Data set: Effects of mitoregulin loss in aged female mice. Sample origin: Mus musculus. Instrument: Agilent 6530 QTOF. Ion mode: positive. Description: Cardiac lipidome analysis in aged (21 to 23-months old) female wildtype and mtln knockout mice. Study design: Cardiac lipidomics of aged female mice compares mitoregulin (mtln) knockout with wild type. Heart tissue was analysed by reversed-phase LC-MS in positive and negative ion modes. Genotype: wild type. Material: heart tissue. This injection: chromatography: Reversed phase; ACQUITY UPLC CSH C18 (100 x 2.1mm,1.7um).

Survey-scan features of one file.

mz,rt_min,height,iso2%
713.569,10.87,3.4e3,14
862.613,10.87,1.9e3,-
708.614,10.88,5.5e3,14
778.689,10.88,1.9e3,-
793.732,10.89,2.4e3,-
734.625,10.92,2.6e3,-
658.611,10.94,2.8e4,11
636.630,10.94,1.9e4,12
723.735,10.94,6.1e3,18
737.750,10.94,5.4e3,18
674.586,10.94,3.6e3,17
618.620,10.94,3.1e3,22
305.157,10.94,2.7e3,-
642.638,10.94,2.1e3,-
846.695,11.04,6.8e3,20
1028.790,11.04,3.0e3,52
1126.747,11.05,2.4e4,29
1196.824,11.05,1.3e4,37
1210.840,11.05,9.4e3,37
994.822,11.05,4.5e3,27
681.485,11.05,2.7e3,-
843.727,11.06,7.7e3,20
797.644,11.06,4.7e3,25
792.561,11.06,3.2e3,-
872.710,11.07,6.8e3,22
197.081,11.07,6.0e3,-
842.695,11.07,3.4e3,-
884.744,11.07,3.0e3,32
969.521,11.07,2.3e3,28
887.616,11.07,2.1e3,-
760.602,11.07,1.9e3,-
896.747,11.08,2.6e3,92
841.655,11.08,2.0e3,-
838.610,11.10,4.6e3,-
883.734,11.10,2.0e3,-
642.603,11.11,4.0e3,17
413.267,11.17,1.9e3,-
331.161,11.19,8.9e3,-
305.157,11.19,2.6e3,-
681.627,11.24,2.6e3,-
